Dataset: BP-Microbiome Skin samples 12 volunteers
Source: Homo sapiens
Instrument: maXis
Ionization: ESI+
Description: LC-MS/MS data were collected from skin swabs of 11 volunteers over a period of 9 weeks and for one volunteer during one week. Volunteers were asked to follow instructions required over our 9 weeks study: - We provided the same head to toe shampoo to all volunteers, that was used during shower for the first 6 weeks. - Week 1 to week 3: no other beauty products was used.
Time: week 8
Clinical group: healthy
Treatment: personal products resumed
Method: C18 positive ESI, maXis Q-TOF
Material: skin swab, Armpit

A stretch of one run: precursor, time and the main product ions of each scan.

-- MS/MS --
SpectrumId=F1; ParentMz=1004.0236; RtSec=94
|| peak_mz || Rel. Int. ||
|| 166.0820 || 44 ||
|| 496.7994 || 40 ||
|| 496.9368 || 38 ||
|| 734.8939 || 28 ||
|| 754.9246 || 39 ||
|| 821.6791 || 27 ||
|| 903.8932 || 38 ||
|| 914.5327 || 30 ||
|| 932.9297 || 28 ||
|| 943.9856 || 100 ||
|| 944.1108 || 32 ||
|| 944.9835 || 37 ||
|| 945.1068 || 30 ||
|| 945.7791 || 27 ||

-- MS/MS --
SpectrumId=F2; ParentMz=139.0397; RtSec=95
|| peak_mz || Rel. Int. ||
|| 80.9432 || 53 ||
|| 84.9578 || 48 ||
|| 93.0306 || 38 ||
|| 100.9594 || 47 ||
|| 102.8558 || 70 ||
|| 102.9697 || 100 ||
|| 117.1253 || 16 ||
|| 139.0359 || 55 ||

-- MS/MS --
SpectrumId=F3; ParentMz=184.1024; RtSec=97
|| peak_mz || Rel. Int. ||
|| 97.9693 || 100 ||
|| 113.9715 || 32 ||
|| 114.9327 || 23 ||
|| 127.9742 || 21 ||
|| 131.9775 || 26 ||
|| 141.9567 || 20 ||
|| 148.9774 || 26 ||
|| 149.0599 || 19 ||
|| 149.0939 || 19 ||
|| 156.1367 || 25 ||
|| 159.9684 || 100 ||
|| 160.9705 || 45 ||
|| 167.0133 || 25 ||
|| 167.0364 || 24 ||

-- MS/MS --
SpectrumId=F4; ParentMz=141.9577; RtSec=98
|| peak_mz || Rel. Int. ||
|| 93.0223 || 19 ||
|| 107.0868 || 71 ||
|| 111.0427 || 69 ||
|| 114.9689 || 50 ||
|| 120.0303 || 31 ||
|| 125.0934 || 100 ||
|| 125.1296 || 16 ||

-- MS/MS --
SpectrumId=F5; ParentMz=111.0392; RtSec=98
|| peak_mz || Rel. Int. ||
|| 82.9986 || 90 ||
|| 87.0042 || 100 ||
|| 92.9456 || 70 ||
|| 96.0043 || 81 ||
|| 98.9502 || 43 ||
|| 98.9699 || 20 ||
|| 99.0153 || 90 ||
|| 111.0427 || 52 ||

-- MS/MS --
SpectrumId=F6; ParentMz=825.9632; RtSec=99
|| peak_mz || Rel. Int. ||
|| 175.0301 || 100 ||
|| 245.8958 || 86 ||
|| 247.8855 || 48 ||
|| 337.9056 || 57 ||
|| 389.9201 || 60 ||
|| 406.8455 || 51 ||
|| 521.8310 || 91 ||
|| 526.7834 || 70 ||
|| 561.9163 || 49 ||
|| 581.9539 || 76 ||
|| 589.0102 || 80 ||
|| 621.0147 || 60 ||
|| 674.5891 || 54 ||
|| 693.9273 || 48 ||

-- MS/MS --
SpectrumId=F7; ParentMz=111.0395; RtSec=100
|| peak_mz || Rel. Int. ||
|| 74.9730 || 46 ||
|| 79.0196 || 40 ||
|| 87.0050 || 52 ||
|| 96.0081 || 94 ||
|| 97.0276 || 100 ||
|| 99.0106 || 46 ||
|| 99.8857 || 14 ||
|| 99.9155 || 24 ||

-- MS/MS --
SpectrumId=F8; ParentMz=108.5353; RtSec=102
|| peak_mz || Rel. Int. ||
|| 78.2968 || 4 ||
|| 78.9207 || 4 ||
|| 87.0011 || 29 ||
|| 90.5238 || 38 ||
|| 97.5158 || 38 ||
|| 98.5118 || 100 ||

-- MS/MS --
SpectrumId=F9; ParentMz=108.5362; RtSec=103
|| peak_mz || Rel. Int. ||
|| 77.9945 || 43 ||
|| 87.0030 || 100 ||
|| 88.9645 || 4 ||
|| 89.9611 || 33 ||
|| 90.9480 || 53 ||
|| 96.0082 || 53 ||
|| 98.0190 || 45 ||
|| 98.9264 || 37 ||
|| 99.9096 || 12 ||

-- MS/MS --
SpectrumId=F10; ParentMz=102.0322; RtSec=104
|| peak_mz || Rel. Int. ||
|| 88.0210 || 86 ||
|| 97.0296 || 100 ||
|| 97.1217 || 14 ||

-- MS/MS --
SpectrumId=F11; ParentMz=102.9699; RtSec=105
|| peak_mz || Rel. Int. ||
|| 84.9551 || 100 ||
|| 88.0218 || 100 ||

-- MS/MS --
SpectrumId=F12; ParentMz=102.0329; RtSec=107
|| peak_mz || Rel. Int. ||
|| 79.0178 || 28 ||
|| 87.9315 || 13 ||
|| 87.9474 || 19 ||
|| 88.0220 || 54 ||
|| 97.0289 || 100 ||
|| 100.0319 || 39 ||

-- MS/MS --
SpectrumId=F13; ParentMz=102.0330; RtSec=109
|| peak_mz || Rel. Int. ||
|| 79.0170 || 100 ||
|| 84.9660 || 37 ||
|| 88.0239 || 82 ||
|| 92.1005 || 8 ||
|| 97.0276 || 85 ||

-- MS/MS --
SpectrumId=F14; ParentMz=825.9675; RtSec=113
|| peak_mz || Rel. Int. ||
|| 175.0353 || 30 ||
|| 357.8961 || 28 ||
|| 470.8938 || 38 ||
|| 504.2488 || 36 ||
|| 505.1017 || 30 ||
|| 529.5381 || 45 ||
|| 583.9265 || 34 ||
|| 598.8932 || 33 ||
|| 679.8242 || 38 ||
|| 685.0848 || 39 ||
|| 693.9324 || 54 ||
|| 743.3194 || 32 ||
|| 816.1271 || 44 ||
|| 825.9678 || 100 ||

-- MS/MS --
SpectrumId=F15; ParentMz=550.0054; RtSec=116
|| peak_mz || Rel. Int. ||
|| 214.9063 || 23 ||
|| 248.9236 || 19 ||
|| 259.9502 || 32 ||
|| 358.8706 || 19 ||
|| 454.9430 || 22 ||
|| 472.8585 || 20 ||
|| 501.1377 || 18 ||
|| 508.9735 || 21 ||
|| 517.2002 || 26 ||
|| 526.9872 || 100 ||
|| 527.4860 || 22 ||
|| 533.2039 || 26 ||
|| 545.9761 || 19 ||
|| 548.0311 || 29 ||

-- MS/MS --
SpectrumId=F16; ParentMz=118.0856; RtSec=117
|| peak_mz || Rel. Int. ||
|| 108.5100 || 19 ||
|| 118.0848 || 100 ||

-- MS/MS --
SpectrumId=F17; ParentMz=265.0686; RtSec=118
|| peak_mz || Rel. Int. ||
|| 93.0741 || 29 ||
|| 115.0755 || 34 ||
|| 123.1164 || 23 ||
|| 196.9810 || 32 ||
|| 201.8739 || 9 ||
|| 219.0998 || 16 ||
|| 221.1909 || 24 ||
|| 249.1640 || 35 ||
|| 265.0658 || 100 ||

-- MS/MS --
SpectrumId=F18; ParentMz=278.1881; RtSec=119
|| peak_mz || Rel. Int. ||
|| 155.0803 || 37 ||
|| 159.9653 || 16 ||
|| 191.0501 || 40 ||
|| 215.9246 || 37 ||
|| 234.1249 || 39 ||
|| 251.1228 || 39 ||
|| 260.9640 || 33 ||
|| 278.1855 || 100 ||

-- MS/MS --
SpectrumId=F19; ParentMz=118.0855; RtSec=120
|| peak_mz || Rel. Int. ||
|| 99.0411 || 29 ||
|| 118.0858 || 100 ||

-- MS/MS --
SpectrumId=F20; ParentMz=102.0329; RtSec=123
|| peak_mz || Rel. Int. ||
|| 79.0214 || 55 ||
|| 88.0250 || 100 ||
|| 97.0307 || 57 ||
|| 100.0288 || 57 ||

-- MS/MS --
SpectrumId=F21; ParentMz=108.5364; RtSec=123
|| peak_mz || Rel. Int. ||
|| 90.9461 || 100 ||
|| 105.8981 || 17 ||

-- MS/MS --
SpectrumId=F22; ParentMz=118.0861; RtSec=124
|| peak_mz || Rel. Int. ||
|| 100.0228 || 16 ||
|| 118.0864 || 100 ||

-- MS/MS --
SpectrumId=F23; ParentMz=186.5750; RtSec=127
|| peak_mz || Rel. Int. ||
|| 83.0835 || 24 ||
|| 105.0692 || 22 ||
|| 114.0075 || 21 ||
|| 123.0745 || 22 ||
|| 145.0415 || 22 ||
|| 152.0650 || 26 ||
|| 153.0890 || 22 ||
|| 156.0349 || 22 ||
|| 165.0433 || 28 ||
|| 166.0631 || 100 ||
|| 169.7994 || 22 ||
|| 175.0657 || 90 ||
|| 176.0046 || 21 ||
|| 180.9815 || 24 ||

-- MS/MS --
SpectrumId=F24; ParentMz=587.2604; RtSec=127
|| peak_mz || Rel. Int. ||
|| 185.0187 || 26 ||
|| 225.0542 || 24 ||
|| 248.1078 || 29 ||
|| 251.0788 || 28 ||
|| 258.1458 || 29 ||
|| 268.0898 || 42 ||
|| 286.1021 || 26 ||
|| 310.1035 || 27 ||
|| 312.0831 || 27 ||
|| 313.1157 || 35 ||
|| 328.1006 || 32 ||
|| 329.1117 || 31 ||
|| 415.1125 || 35 ||
|| 587.2582 || 100 ||

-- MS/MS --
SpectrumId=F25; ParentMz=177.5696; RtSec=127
|| peak_mz || Rel. Int. ||
|| 111.0783 || 40 ||
|| 118.9417 || 40 ||
|| 123.1187 || 34 ||
|| 129.0017 || 51 ||
|| 129.0627 || 54 ||
|| 131.0281 || 60 ||
|| 135.0659 || 48 ||
|| 136.0704 || 34 ||
|| 142.0336 || 32 ||
|| 154.0177 || 40 ||
|| 154.0448 || 33 ||
|| 157.0322 || 50 ||
|| 166.0641 || 55 ||
|| 175.0677 || 100 ||

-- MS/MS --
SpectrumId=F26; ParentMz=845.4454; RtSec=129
|| peak_mz || Rel. Int. ||
|| 111.0783 || 14 ||
|| 257.1524 || 20 ||
|| 273.0533 || 16 ||
|| 297.1417 || 100 ||
|| 351.0396 || 17 ||
|| 415.1245 || 12 ||
|| 444.0675 || 15 ||
|| 467.0624 || 13 ||
|| 492.3565 || 23 ||
|| 571.2928 || 24 ||
|| 572.2501 || 14 ||
|| 572.2970 || 15 ||
|| 587.2573 || 12 ||
|| 612.8086 || 15 ||

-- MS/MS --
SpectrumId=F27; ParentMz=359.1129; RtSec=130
|| peak_mz || Rel. Int. ||
|| 80.9950 || 50 ||
|| 105.0325 || 100 ||
|| 128.1068 || 47 ||
|| 129.1055 || 46 ||
|| 163.0757 || 61 ||
|| 165.1124 || 43 ||
|| 181.0488 || 43 ||
|| 186.0467 || 47 ||
|| 246.1077 || 42 ||
|| 263.0522 || 43 ||
|| 323.8724 || 43 ||
|| 331.1162 || 65 ||
|| 349.1648 || 43 ||
|| 349.2243 || 46 ||

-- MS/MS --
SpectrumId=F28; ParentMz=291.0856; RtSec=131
|| peak_mz || Rel. Int. ||
|| 97.0648 || 23 ||
|| 123.0427 || 19 ||
|| 132.0723 || 18 ||
|| 139.0377 || 100 ||
|| 140.0436 || 22 ||
|| 145.0487 || 23 ||
|| 153.0791 || 17 ||
|| 160.0658 || 31 ||
|| 165.0553 || 41 ||
|| 174.8986 || 16 ||
|| 273.1059 || 16 ||
|| 276.0929 || 22 ||
|| 276.1201 || 15 ||
|| 291.0887 || 28 ||

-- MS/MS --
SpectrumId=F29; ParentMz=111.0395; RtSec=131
|| peak_mz || Rel. Int. ||
|| 77.9945 || 36 ||
|| 87.0048 || 96 ||
|| 96.0101 || 100 ||
|| 99.0134 || 68 ||

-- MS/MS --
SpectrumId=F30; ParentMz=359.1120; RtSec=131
|| peak_mz || Rel. Int. ||
|| 106.0372 || 36 ||
|| 110.0728 || 30 ||
|| 149.0647 || 31 ||
|| 156.0125 || 41 ||
|| 163.0775 || 88 ||
|| 181.0473 || 100 ||
|| 187.0106 || 32 ||
|| 228.0882 || 41 ||
|| 229.0288 || 32 ||
|| 250.1440 || 36 ||
|| 253.0986 || 40 ||
|| 263.0587 || 29 ||
|| 340.3399 || 33 ||
|| 349.1203 || 38 ||

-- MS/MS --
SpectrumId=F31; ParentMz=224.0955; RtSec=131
|| peak_mz || Rel. Int. ||
|| 113.9650 || 98 ||
|| 140.9953 || 85 ||
|| 156.0125 || 82 ||
|| 159.9683 || 79 ||
|| 190.8880 || 57 ||
|| 205.0611 || 31 ||
|| 207.1387 || 69 ||
|| 207.1730 || 71 ||
|| 209.0773 || 36 ||
|| 220.9693 || 100 ||
|| 224.0948 || 71 ||

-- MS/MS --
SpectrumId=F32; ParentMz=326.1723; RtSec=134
|| peak_mz || Rel. Int. ||
|| 135.9614 || 53 ||
|| 191.1518 || 40 ||
|| 228.1393 || 35 ||
|| 233.1295 || 35 ||
|| 247.0974 || 38 ||
|| 265.1490 || 34 ||
|| 267.1987 || 35 ||
|| 280.1624 || 100 ||
|| 280.1981 || 44 ||
|| 282.1782 || 35 ||
|| 282.2049 || 35 ||
|| 286.9938 || 38 ||
|| 295.0545 || 52 ||
|| 311.1602 || 51 ||

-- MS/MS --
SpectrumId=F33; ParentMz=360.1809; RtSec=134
|| peak_mz || Rel. Int. ||
|| 105.0346 || 31 ||
|| 148.0714 || 24 ||
|| 151.0445 || 24 ||
|| 157.0870 || 19 ||
|| 159.0916 || 24 ||
|| 163.0732 || 100 ||
|| 164.0821 || 26 ||
|| 181.0511 || 43 ||
|| 183.0412 || 19 ||
|| 183.0762 || 26 ||
|| 183.1084 || 28 ||
|| 224.9945 || 22 ||
|| 273.1125 || 24 ||
|| 297.1685 || 29 ||

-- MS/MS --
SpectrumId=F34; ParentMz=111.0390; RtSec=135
|| peak_mz || Rel. Int. ||
|| 79.0196 || 70 ||
|| 87.0048 || 60 ||
|| 96.0089 || 100 ||
|| 99.0154 || 79 ||
|| 99.0332 || 61 ||
|| 100.0149 || 56 ||
|| 108.0136 || 59 ||

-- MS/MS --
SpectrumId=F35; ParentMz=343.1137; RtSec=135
|| peak_mz || Rel. Int. ||
|| 101.0614 || 39 ||
|| 141.0733 || 41 ||
|| 163.0728 || 39 ||
|| 164.0796 || 45 ||
|| 179.0718 || 44 ||
|| 185.0828 || 44 ||
|| 213.1557 || 36 ||
|| 214.9473 || 45 ||
|| 224.0622 || 34 ||
|| 287.1117 || 52 ||
|| 324.1016 || 29 ||
|| 326.0351 || 48 ||
|| 341.2208 || 44 ||
|| 343.1133 || 100 ||

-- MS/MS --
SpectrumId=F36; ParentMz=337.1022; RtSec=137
|| peak_mz || Rel. Int. ||
|| 86.0986 || 39 ||
|| 105.0448 || 47 ||
|| 137.0595 || 58 ||
|| 185.0802 || 31 ||
|| 201.1066 || 39 ||
|| 241.0880 || 26 ||
|| 248.9070 || 34 ||
|| 259.0473 || 34 ||
|| 261.1119 || 30 ||
|| 267.1631 || 47 ||
|| 318.1704 || 33 ||
|| 335.1961 || 32 ||
|| 335.2289 || 31 ||
|| 337.1010 || 100 ||

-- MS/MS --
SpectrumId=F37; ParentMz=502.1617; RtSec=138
|| peak_mz || Rel. Int. ||
|| 202.9573 || 65 ||
|| 216.0563 || 85 ||
|| 241.1590 || 36 ||
|| 283.1107 || 57 ||
|| 285.0138 || 52 ||
|| 295.1947 || 42 ||
|| 299.1905 || 52 ||
|| 325.0866 || 63 ||
|| 383.4159 || 37 ||
|| 441.1028 || 45 ||
|| 455.0092 || 34 ||
|| 471.0926 || 55 ||
|| 499.1687 || 34 ||
|| 502.1606 || 100 ||

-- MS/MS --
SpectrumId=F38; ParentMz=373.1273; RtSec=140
|| peak_mz || Rel. Int. ||
|| 175.0775 || 44 ||
|| 192.9894 || 45 ||
|| 247.1912 || 4 ||
|| 265.0066 || 56 ||
|| 298.9532 || 17 ||
|| 301.1501 || 39 ||
|| 337.2409 || 29 ||
|| 371.3291 || 16 ||
|| 373.1277 || 100 ||

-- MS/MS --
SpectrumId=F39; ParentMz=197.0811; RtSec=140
|| peak_mz || Rel. Int. ||
|| 93.0319 || 34 ||
|| 131.9695 || 41 ||
|| 143.0684 || 35 ||
|| 151.0414 || 78 ||
|| 152.0405 || 97 ||
|| 167.0595 || 56 ||
|| 175.0564 || 57 ||
|| 179.0728 || 100 ||
|| 179.1010 || 40 ||
|| 181.1206 || 54 ||
|| 197.0827 || 50 ||

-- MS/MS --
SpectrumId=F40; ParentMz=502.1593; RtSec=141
|| peak_mz || Rel. Int. ||
|| 153.0521 || 15 ||
|| 191.0227 || 13 ||
|| 206.0530 || 16 ||
|| 214.0912 || 16 ||
|| 241.9776 || 13 ||
|| 244.0632 || 13 ||
|| 249.0449 || 16 ||
|| 317.0775 || 13 ||
|| 326.2164 || 13 ||
|| 344.9506 || 11 ||
|| 390.2499 || 13 ||
|| 432.9243 || 13 ||
|| 486.1261 || 12 ||
|| 502.1579 || 100 ||

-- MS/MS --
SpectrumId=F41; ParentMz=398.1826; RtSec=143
|| peak_mz || Rel. Int. ||
|| 113.0713 || 43 ||
|| 130.9690 || 47 ||
|| 140.0740 || 46 ||
|| 167.0712 || 100 ||
|| 198.0691 || 47 ||
|| 225.0632 || 39 ||
|| 228.1063 || 36 ||
|| 301.1196 || 44 ||
|| 317.1536 || 44 ||
|| 339.2079 || 39 ||
|| 345.1269 || 38 ||
|| 346.1369 || 38 ||
|| 359.9752 || 40 ||
|| 363.1403 || 44 ||

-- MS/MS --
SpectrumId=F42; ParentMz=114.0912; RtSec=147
|| peak_mz || Rel. Int. ||
|| 102.5054 || 36 ||
|| 114.0896 || 100 ||

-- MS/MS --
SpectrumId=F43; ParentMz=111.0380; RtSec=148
|| peak_mz || Rel. Int. ||
|| 87.0018 || 52 ||
|| 88.0237 || 50 ||
|| 98.9897 || 11 ||
|| 99.0120 || 100 ||

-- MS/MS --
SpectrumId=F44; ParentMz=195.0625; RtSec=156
|| peak_mz || Rel. Int. ||
|| 87.0456 || 53 ||
|| 89.0621 || 28 ||
|| 111.0846 || 4 ||
|| 133.0818 || 49 ||
|| 149.9837 || 34 ||
|| 151.1008 || 31 ||
|| 155.0804 || 29 ||
|| 177.1114 || 38 ||
|| 184.0647 || 46 ||
|| 188.9841 || 40 ||
|| 195.0600 || 100 ||

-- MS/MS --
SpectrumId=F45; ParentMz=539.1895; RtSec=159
|| peak_mz || Rel. Int. ||
|| 137.0555 || 42 ||
|| 181.0512 || 35 ||
|| 189.0935 || 37 ||
|| 194.9720 || 49 ||
|| 251.0632 || 45 ||
|| 257.0453 || 43 ||
|| 266.0953 || 35 ||
|| 294.0893 || 42 ||
|| 343.1295 || 45 ||
|| 357.9529 || 37 ||
|| 417.0008 || 41 ||
|| 472.1808 || 47 ||
|| 516.5095 || 51 ||
|| 539.1838 || 100 ||

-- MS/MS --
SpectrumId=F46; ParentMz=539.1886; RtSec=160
|| peak_mz || Rel. Int. ||
|| 133.0795 || 83 ||
|| 175.0461 || 55 ||
|| 179.0347 || 71 ||
|| 181.0459 || 45 ||
|| 253.0831 || 47 ||
|| 291.1376 || 51 ||
|| 295.1265 || 84 ||
|| 323.8442 || 49 ||
|| 378.1637 || 50 ||
|| 451.4840 || 56 ||
|| 485.1365 || 45 ||
|| 515.0015 || 55 ||
|| 537.6849 || 47 ||
|| 539.1858 || 100 ||

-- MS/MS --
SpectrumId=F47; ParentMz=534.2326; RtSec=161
|| peak_mz || Rel. Int. ||
|| 122.0710 || 28 ||
|| 137.0599 || 50 ||
|| 149.0652 || 34 ||
|| 167.0698 || 30 ||
|| 175.0355 || 32 ||
|| 181.0565 || 26 ||
|| 271.0900 || 100 ||
|| 272.1052 || 34 ||
|| 327.1185 || 29 ||
|| 355.1414 || 34 ||
|| 451.1858 || 27 ||
|| 463.1865 || 26 ||
|| 493.1292 || 32 ||
|| 519.4955 || 32 ||

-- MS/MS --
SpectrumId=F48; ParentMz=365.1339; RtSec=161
|| peak_mz || Rel. Int. ||
|| 137.0625 || 100 ||
|| 151.1131 || 73 ||
|| 153.1309 || 70 ||
|| 165.1050 || 74 ||
|| 211.0742 || 66 ||
|| 226.0648 || 78 ||
|| 237.0555 || 53 ||
|| 279.1013 || 60 ||
|| 282.1450 || 57 ||
|| 319.1571 || 83 ||
|| 333.1903 || 68 ||
|| 363.1429 || 60 ||
|| 363.2073 || 60 ||
|| 363.3172 || 66 ||

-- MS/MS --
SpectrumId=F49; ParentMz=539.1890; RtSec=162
|| peak_mz || Rel. Int. ||
|| 150.0641 || 35 ||
|| 246.1455 || 26 ||
|| 247.0945 || 24 ||
|| 266.1633 || 23 ||
|| 267.1404 || 25 ||
|| 307.2106 || 24 ||
|| 333.0524 || 24 ||
|| 341.9374 || 24 ||
|| 343.1147 || 24 ||
|| 353.1026 || 22 ||
|| 381.1578 || 24 ||
|| 403.9600 || 25 ||
|| 496.4943 || 26 ||
|| 539.1895 || 100 ||

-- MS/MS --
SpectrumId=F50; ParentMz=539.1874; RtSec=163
|| peak_mz || Rel. Int. ||
|| 111.0763 || 40 ||
|| 175.0423 || 40 ||
|| 181.0475 || 40 ||
|| 182.0583 || 35 ||
|| 199.0540 || 37 ||
|| 203.0848 || 33 ||
|| 207.1046 || 35 ||
|| 253.0863 || 41 ||
|| 311.1393 || 37 ||
|| 315.0931 || 39 ||
|| 395.0954 || 33 ||
|| 468.1418 || 31 ||
|| 493.2970 || 51 ||
|| 539.1888 || 100 ||

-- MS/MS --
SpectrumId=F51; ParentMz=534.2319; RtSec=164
|| peak_mz || Rel. Int. ||
|| 85.0651 || 28 ||
|| 137.0578 || 60 ||
|| 161.0660 || 33 ||
|| 175.1197 || 27 ||
|| 181.0592 || 27 ||
|| 242.0644 || 34 ||
|| 245.1236 || 28 ||
|| 261.1473 || 28 ||
|| 271.0963 || 100 ||
|| 278.0263 || 32 ||
|| 285.1107 || 37 ||
|| 313.1588 || 29 ||
|| 458.0420 || 28 ||
|| 472.1850 || 28 ||

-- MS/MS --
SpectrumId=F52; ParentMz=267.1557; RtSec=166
|| peak_mz || Rel. Int. ||
|| 109.0698 || 9 ||
|| 157.0631 || 13 ||
|| 159.0817 || 14 ||
|| 161.0558 || 13 ||
|| 161.1005 || 10 ||
|| 189.0879 || 13 ||
|| 193.0833 || 12 ||
|| 219.1064 || 12 ||
|| 231.1023 || 16 ||
|| 249.1125 || 100 ||
|| 249.1434 || 16 ||
|| 250.1135 || 18 ||
|| 251.1214 || 9 ||
|| 267.1561 || 33 ||

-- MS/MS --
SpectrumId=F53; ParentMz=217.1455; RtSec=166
|| peak_mz || Rel. Int. ||
|| 93.0741 || 100 ||
|| 117.0651 || 65 ||
|| 143.0374 || 80 ||
|| 143.1064 || 55 ||
|| 151.9351 || 65 ||
|| 183.0681 || 21 ||
|| 183.1084 || 46 ||
|| 189.0906 || 65 ||
|| 200.1069 || 72 ||
|| 201.0896 || 66 ||
|| 214.1320 || 45 ||
|| 217.1416 || 97 ||

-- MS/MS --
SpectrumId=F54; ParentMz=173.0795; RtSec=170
|| peak_mz || Rel. Int. ||
|| 111.0406 || 46 ||
|| 150.0080 || 23 ||
|| 173.0782 || 100 ||

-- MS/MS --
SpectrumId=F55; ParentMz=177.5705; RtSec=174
|| peak_mz || Rel. Int. ||
|| 91.0675 || 28 ||
|| 111.0818 || 40 ||
|| 112.0863 || 32 ||
|| 115.0756 || 11 ||
|| 124.0070 || 63 ||
|| 127.9787 || 40 ||
|| 141.9638 || 34 ||
|| 142.0185 || 100 ||
|| 158.9688 || 33 ||
|| 159.9778 || 50 ||
|| 166.0588 || 80 ||
|| 175.0644 || 67 ||

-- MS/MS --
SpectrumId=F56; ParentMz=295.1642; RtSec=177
|| peak_mz || Rel. Int. ||
|| 139.0529 || 20 ||
|| 151.0494 || 30 ||
|| 160.0609 || 27 ||
|| 161.0937 || 23 ||
|| 175.0301 || 27 ||
|| 205.0298 || 28 ||
|| 215.1454 || 27 ||
|| 229.0770 || 20 ||
|| 237.0981 || 22 ||
|| 249.1390 || 23 ||
|| 250.0938 || 19 ||
|| 261.1343 || 29 ||
|| 290.7949 || 25 ||
|| 295.1637 || 100 ||

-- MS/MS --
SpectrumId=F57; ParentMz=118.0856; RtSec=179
|| peak_mz || Rel. Int. ||
|| 116.9663 || 21 ||
|| 117.9724 || 19 ||
|| 118.0861 || 100 ||
|| 118.1128 || 20 ||

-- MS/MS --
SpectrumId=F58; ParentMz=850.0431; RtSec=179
|| peak_mz || Rel. Int. ||
|| 245.9458 || 22 ||
|| 249.9022 || 23 ||
|| 267.1793 || 22 ||
|| 321.9330 || 27 ||
|| 352.2289 || 21 ||
|| 359.9450 || 27 ||
|| 368.1832 || 27 ||
|| 423.2182 || 23 ||
|| 475.1164 || 26 ||
|| 481.9583 || 23 ||
|| 676.0114 || 21 ||
|| 678.1100 || 25 ||
|| 729.2200 || 21 ||
|| 808.0019 || 100 ||

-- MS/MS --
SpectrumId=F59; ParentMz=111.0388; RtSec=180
|| peak_mz || Rel. Int. ||
|| 88.0202 || 54 ||
|| 91.0238 || 100 ||
|| 96.0081 || 89 ||
|| 99.0140 || 96 ||
|| 109.0366 || 86 ||

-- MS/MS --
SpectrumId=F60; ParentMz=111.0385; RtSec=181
|| peak_mz || Rel. Int. ||
|| 79.0161 || 25 ||
|| 87.0048 || 81 ||
|| 88.0239 || 100 ||
|| 96.0043 || 73 ||
|| 99.0115 || 47 ||

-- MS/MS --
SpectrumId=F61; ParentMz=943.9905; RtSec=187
|| peak_mz || Rel. Int. ||
|| 205.0897 || 37 ||
|| 229.1403 || 32 ||
|| 265.1394 || 42 ||
|| 351.1701 || 28 ||
|| 367.1998 || 28 ||
|| 383.2057 || 42 ||
|| 407.1304 || 28 ||
|| 500.1062 || 27 ||
|| 604.2290 || 31 ||
|| 626.0085 || 37 ||
|| 746.0430 || 32 ||
|| 887.3375 || 41 ||
|| 941.7735 || 36 ||
|| 943.9846 || 100 ||

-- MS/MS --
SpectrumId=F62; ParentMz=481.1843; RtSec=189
|| peak_mz || Rel. Int. ||
|| 112.0589 || 24 ||
|| 137.0600 || 100 ||
|| 140.0740 || 31 ||
|| 235.1036 || 29 ||
|| 255.0698 || 32 ||
|| 265.1167 || 24 ||
|| 285.1024 || 29 ||
|| 291.1511 || 24 ||
|| 297.1092 || 24 ||
|| 303.1232 || 25 ||
|| 358.1219 || 27 ||
|| 365.1913 || 27 ||
|| 422.1637 || 30 ||
|| 461.2623 || 25 ||

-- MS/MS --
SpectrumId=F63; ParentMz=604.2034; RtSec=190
|| peak_mz || Rel. Int. ||
|| 184.0835 || 23 ||
|| 197.1038 || 27 ||
|| 233.0809 || 31 ||
|| 263.0814 || 26 ||
|| 285.1848 || 25 ||
|| 297.1171 || 31 ||
|| 310.1511 || 23 ||
|| 340.6775 || 27 ||
|| 349.1093 || 27 ||
|| 387.1107 || 35 ||
|| 415.1676 || 39 ||
|| 433.1105 || 28 ||
|| 481.1599 || 26 ||
|| 604.2083 || 100 ||

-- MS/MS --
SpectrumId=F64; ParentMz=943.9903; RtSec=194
|| peak_mz || Rel. Int. ||
|| 181.0564 || 28 ||
|| 292.0471 || 45 ||
|| 298.1357 || 29 ||
|| 303.0504 || 26 ||
|| 320.0773 || 31 ||
|| 325.1546 || 27 ||
|| 502.2021 || 26 ||
|| 508.0011 || 32 ||
|| 522.1127 || 28 ||
|| 756.5534 || 35 ||
|| 774.2566 || 27 ||
|| 777.6843 || 29 ||
|| 874.6164 || 27 ||
|| 943.9876 || 100 ||

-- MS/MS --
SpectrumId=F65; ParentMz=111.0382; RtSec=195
|| peak_mz || Rel. Int. ||
|| 77.9998 || 50 ||
|| 90.5248 || 100 ||
|| 98.5109 || 44 ||
|| 99.0115 || 56 ||
|| 99.5315 || 60 ||

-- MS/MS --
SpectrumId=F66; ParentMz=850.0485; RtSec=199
|| peak_mz || Rel. Int. ||
|| 123.0437 || 37 ||
|| 266.9258 || 37 ||
|| 267.1110 || 40 ||
|| 339.0394 || 49 ||
|| 359.1458 || 38 ||
|| 421.0452 || 40 ||
|| 421.0765 || 33 ||
|| 435.1110 || 53 ||
|| 503.1068 || 35 ||
|| 523.9742 || 40 ||
|| 757.1058 || 37 ||
|| 807.9942 || 100 ||
|| 808.0662 || 35 ||
|| 808.9986 || 61 ||

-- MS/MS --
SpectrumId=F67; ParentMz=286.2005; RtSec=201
|| peak_mz || Rel. Int. ||
|| 123.1121 || 30 ||
|| 132.8296 || 44 ||
|| 132.9809 || 31 ||
|| 143.9805 || 37 ||
|| 179.1463 || 34 ||
|| 184.1663 || 100 ||
|| 209.1176 || 36 ||
|| 228.1303 || 32 ||
|| 228.2384 || 40 ||
|| 233.1539 || 40 ||
|| 242.1849 || 37 ||
|| 253.1557 || 48 ||
|| 271.1255 || 23 ||
|| 284.1519 || 41 ||

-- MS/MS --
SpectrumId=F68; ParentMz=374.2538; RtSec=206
|| peak_mz || Rel. Int. ||
|| 97.0648 || 7 ||
|| 99.0768 || 7 ||
|| 135.1190 || 8 ||
|| 144.1022 || 8 ||
|| 149.1389 || 13 ||
|| 150.1468 || 7 ||
|| 157.1020 || 6 ||
|| 167.1451 || 7 ||
|| 171.1360 || 7 ||
|| 227.0627 || 7 ||
|| 259.2905 || 7 ||
|| 297.1748 || 13 ||
|| 310.8763 || 8 ||
|| 374.2547 || 100 ||

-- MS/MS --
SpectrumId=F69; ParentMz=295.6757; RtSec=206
|| peak_mz || Rel. Int. ||
|| 102.0610 || 57 ||
|| 110.0666 || 51 ||
|| 111.0783 || 67 ||
|| 117.0910 || 54 ||
|| 162.0217 || 49 ||
|| 162.0564 || 59 ||
|| 170.1207 || 54 ||
|| 179.0467 || 100 ||
|| 221.1142 || 55 ||
|| 235.1645 || 67 ||
|| 241.1435 || 76 ||
|| 261.1826 || 57 ||
|| 266.1372 || 57 ||
|| 275.0576 || 53 ||

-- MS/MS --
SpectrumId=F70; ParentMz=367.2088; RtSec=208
|| peak_mz || Rel. Int. ||
|| 115.0713 || 23 ||
|| 160.9877 || 21 ||
|| 184.0727 || 21 ||
|| 193.1220 || 20 ||
|| 195.0440 || 21 ||
|| 251.1299 || 42 ||
|| 252.0877 || 23 ||
|| 309.1777 || 25 ||
|| 310.1791 || 22 ||
|| 341.0922 || 21 ||
|| 347.6734 || 25 ||
|| 365.1399 || 32 ||
|| 365.1985 || 26 ||
|| 367.2083 || 100 ||

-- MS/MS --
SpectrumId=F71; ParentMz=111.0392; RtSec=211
|| peak_mz || Rel. Int. ||
|| 87.0029 || 49 ||
|| 88.0239 || 95 ||
|| 88.8727 || 89 ||
|| 96.0112 || 100 ||
|| 97.0237 || 35 ||
|| 100.0268 || 94 ||

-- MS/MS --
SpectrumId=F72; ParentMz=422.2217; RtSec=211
|| peak_mz || Rel. Int. ||
|| 149.0600 || 47 ||
|| 165.0972 || 57 ||
|| 167.0878 || 42 ||
|| 177.1193 || 42 ||
|| 191.0722 || 46 ||
|| 207.0653 || 100 ||
|| 208.1041 || 50 ||
|| 215.0668 || 43 ||
|| 225.0763 || 56 ||
|| 249.0512 || 65 ||
|| 267.1240 || 45 ||
|| 279.1277 || 47 ||
|| 303.1923 || 45 ||
|| 360.1184 || 47 ||

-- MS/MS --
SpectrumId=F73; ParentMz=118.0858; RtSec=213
|| peak_mz || Rel. Int. ||
|| 116.9598 || 10 ||
|| 118.0350 || 10 ||
|| 118.0870 || 100 ||
|| 118.1069 || 13 ||

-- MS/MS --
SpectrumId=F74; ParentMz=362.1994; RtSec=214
|| peak_mz || Rel. Int. ||
|| 97.0609 || 68 ||
|| 105.0387 || 63 ||
|| 107.0818 || 61 ||
|| 111.0720 || 63 ||
|| 123.0795 || 69 ||
|| 141.0930 || 78 ||
|| 143.1017 || 86 ||
|| 155.9306 || 61 ||
|| 163.0737 || 67 ||
|| 177.0293 || 70 ||
|| 190.1034 || 69 ||
|| 259.1849 || 100 ||
|| 300.0644 || 64 ||
|| 316.1241 || 72 ||

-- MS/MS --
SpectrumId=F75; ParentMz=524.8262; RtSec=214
|| peak_mz || Rel. Int. ||
|| 85.0522 || 35 ||
|| 91.1206 || 35 ||
|| 181.0471 || 100 ||
|| 191.0667 || 32 ||
|| 213.1006 || 31 ||
|| 225.1078 || 33 ||
|| 275.1302 || 35 ||
|| 325.1725 || 35 ||
|| 343.1034 || 35 ||
|| 344.1024 || 34 ||
|| 352.0908 || 35 ||
|| 470.0101 || 32 ||
|| 487.1260 || 32 ||
|| 498.9953 || 40 ||

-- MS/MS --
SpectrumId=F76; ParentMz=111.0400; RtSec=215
|| peak_mz || Rel. Int. ||
|| 96.0043 || 99 ||
|| 96.0510 || 16 ||
|| 97.0257 || 78 ||
|| 97.9423 || 31 ||
|| 99.0135 || 100 ||

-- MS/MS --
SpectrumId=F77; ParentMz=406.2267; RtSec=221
|| peak_mz || Rel. Int. ||
|| 107.0838 || 34 ||
|| 123.0798 || 34 ||
|| 125.0918 || 32 ||
|| 167.0723 || 28 ||
|| 167.1057 || 27 ||
|| 179.0451 || 28 ||
|| 181.0885 || 31 ||
|| 185.1206 || 100 ||
|| 227.0116 || 32 ||
|| 227.1644 || 32 ||
|| 231.1668 || 28 ||
|| 315.1881 || 34 ||
|| 317.1569 || 27 ||
|| 341.2243 || 30 ||

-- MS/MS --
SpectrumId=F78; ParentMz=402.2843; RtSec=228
|| peak_mz || Rel. Int. ||
|| 99.0787 || 17 ||
|| 115.0350 || 18 ||
|| 149.0987 || 24 ||
|| 162.0260 || 21 ||
|| 165.0983 || 19 ||
|| 181.1580 || 18 ||
|| 186.1308 || 19 ||
|| 194.1648 || 20 ||
|| 197.1500 || 19 ||
|| 267.1572 || 22 ||
|| 294.0513 || 19 ||
|| 315.0821 || 17 ||
|| 400.2672 || 100 ||
|| 402.2831 || 92 ||

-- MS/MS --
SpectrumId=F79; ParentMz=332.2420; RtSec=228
|| peak_mz || Rel. Int. ||
|| 99.0787 || 18 ||
|| 105.0304 || 17 ||
|| 112.0820 || 17 ||
|| 145.0486 || 35 ||
|| 149.0598 || 48 ||
|| 153.1301 || 21 ||
|| 163.1133 || 20 ||
|| 191.1187 || 17 ||
|| 255.1553 || 18 ||
|| 259.9502 || 17 ||
|| 261.1502 || 17 ||
|| 297.2155 || 19 ||
|| 314.1583 || 18 ||
|| 332.2439 || 100 ||

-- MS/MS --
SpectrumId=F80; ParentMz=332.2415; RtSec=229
|| peak_mz || Rel. Int. ||
|| 105.0327 || 10 ||
|| 107.0468 || 11 ||
|| 137.0530 || 10 ||
|| 145.0494 || 11 ||
|| 147.0547 || 11 ||
|| 149.0594 || 41 ||
|| 153.0889 || 12 ||
|| 193.1551 || 11 ||
|| 256.1524 || 12 ||
|| 271.1384 || 12 ||
|| 312.1287 || 12 ||
|| 314.1232 || 12 ||
|| 315.1352 || 11 ||
|| 332.2443 || 100 ||

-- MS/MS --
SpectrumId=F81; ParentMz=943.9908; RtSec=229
|| peak_mz || Rel. Int. ||
|| 162.0665 || 29 ||
|| 215.1367 || 27 ||
|| 223.0634 || 24 ||
|| 277.1914 || 25 ||
|| 364.1812 || 25 ||
|| 405.1591 || 22 ||
|| 491.2940 || 22 ||
|| 495.5552 || 25 ||
|| 631.1666 || 22 ||
|| 642.7659 || 25 ||
|| 697.7237 || 26 ||
|| 837.0790 || 22 ||
|| 844.1798 || 23 ||
|| 943.9861 || 100 ||

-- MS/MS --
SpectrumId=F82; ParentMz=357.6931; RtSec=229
|| peak_mz || Rel. Int. ||
|| 83.0801 || 25 ||
|| 104.1059 || 48 ||
|| 105.1079 || 29 ||
|| 133.1001 || 28 ||
|| 162.0246 || 58 ||
|| 163.0745 || 42 ||
|| 179.0481 || 100 ||
|| 180.0470 || 29 ||
|| 184.0734 || 79 ||
|| 291.1916 || 25 ||
|| 297.1758 || 29 ||
|| 325.2298 || 29 ||
|| 328.6588 || 25 ||
|| 348.6859 || 34 ||

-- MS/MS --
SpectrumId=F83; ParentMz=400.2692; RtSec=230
|| peak_mz || Rel. Int. ||
|| 94.0355 || 21 ||
|| 109.0615 || 23 ||
|| 118.0912 || 21 ||
|| 169.1188 || 20 ||
|| 177.1642 || 19 ||
|| 188.9321 || 24 ||
|| 193.1248 || 21 ||
|| 219.0704 || 30 ||
|| 237.0828 || 18 ||
|| 345.2498 || 19 ||
|| 349.1947 || 22 ||
|| 353.1590 || 19 ||
|| 366.2023 || 18 ||
|| 400.2706 || 100 ||

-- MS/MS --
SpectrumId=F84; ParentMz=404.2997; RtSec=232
|| peak_mz || Rel. Int. ||
|| 85.0302 || 30 ||
|| 93.0741 || 14 ||
|| 95.0851 || 15 ||
|| 137.1345 || 21 ||
|| 162.1146 || 15 ||
|| 195.0717 || 17 ||
|| 197.1177 || 14 ||
|| 201.0952 || 16 ||
|| 250.0749 || 14 ||
|| 251.1700 || 21 ||
|| 298.1528 || 14 ||
|| 351.8930 || 14 ||
|| 384.9001 || 15 ||
|| 404.3020 || 100 ||

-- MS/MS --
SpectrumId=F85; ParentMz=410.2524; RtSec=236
|| peak_mz || Rel. Int. ||
|| 95.0872 || 24 ||
|| 101.0574 || 21 ||
|| 135.1237 || 22 ||
|| 140.0687 || 20 ||
|| 185.1289 || 19 ||
|| 195.1170 || 21 ||
|| 213.1262 || 17 ||
|| 225.0334 || 21 ||
|| 243.1512 || 18 ||
|| 292.1051 || 17 ||
|| 331.1143 || 21 ||
|| 395.1586 || 17 ||
|| 405.8761 || 17 ||
|| 410.2523 || 100 ||

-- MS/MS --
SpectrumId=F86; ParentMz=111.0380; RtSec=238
|| peak_mz || Rel. Int. ||
|| 79.0159 || 55 ||
|| 88.0237 || 100 ||
|| 95.9322 || 31 ||
|| 96.0101 || 52 ||
|| 97.0315 || 46 ||
|| 109.0449 || 69 ||

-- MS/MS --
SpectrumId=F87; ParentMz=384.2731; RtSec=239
|| peak_mz || Rel. Int. ||
|| 99.0490 || 40 ||
|| 157.0495 || 36 ||
|| 161.1213 || 39 ||
|| 165.0894 || 45 ||
|| 173.1337 || 52 ||
|| 174.0976 || 39 ||
|| 191.0747 || 54 ||
|| 209.1174 || 44 ||
|| 210.1334 || 48 ||
|| 247.0723 || 39 ||
|| 253.1492 || 51 ||
|| 293.0806 || 43 ||
|| 312.1426 || 44 ||
|| 384.2701 || 100 ||

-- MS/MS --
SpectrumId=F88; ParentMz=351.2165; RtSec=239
|| peak_mz || Rel. Int. ||
|| 171.1775 || 35 ||
|| 213.0946 || 42 ||
|| 222.1557 || 25 ||
|| 227.1433 || 25 ||
|| 229.1551 || 21 ||
|| 232.1742 || 28 ||
|| 233.1233 || 30 ||
|| 245.1201 || 33 ||
|| 311.1775 || 32 ||
|| 313.0775 || 31 ||
|| 333.2043 || 47 ||
|| 334.0067 || 33 ||
|| 346.8359 || 24 ||
|| 351.2120 || 100 ||

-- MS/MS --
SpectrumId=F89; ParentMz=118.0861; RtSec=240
|| peak_mz || Rel. Int. ||
|| 99.9533 || 9 ||
|| 118.0856 || 100 ||

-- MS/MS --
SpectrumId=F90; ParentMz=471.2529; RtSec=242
|| peak_mz || Rel. Int. ||
|| 85.0266 || 22 ||
|| 93.0703 || 23 ||
|| 105.0690 || 24 ||
|| 133.1162 || 23 ||
|| 147.1151 || 27 ||
|| 157.1220 || 22 ||
|| 162.0204 || 59 ||
|| 179.0472 || 58 ||
|| 193.1028 || 24 ||
|| 237.1564 || 34 ||
|| 309.1481 || 29 ||
|| 309.1893 || 24 ||
|| 456.2483 || 25 ||
|| 471.2508 || 100 ||

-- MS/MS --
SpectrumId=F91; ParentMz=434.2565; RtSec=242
|| peak_mz || Rel. Int. ||
|| 99.0808 || 61 ||
|| 122.0257 || 100 ||
|| 144.0044 || 68 ||
|| 166.0591 || 87 ||
|| 177.0876 || 63 ||
|| 184.0728 || 69 ||
|| 193.0862 || 81 ||
|| 261.1056 || 69 ||
|| 293.2205 || 63 ||
|| 383.8326 || 83 ||
|| 397.0854 || 89 ||
|| 412.9794 || 67 ||
|| 432.1680 || 69 ||
|| 434.2555 || 64 ||
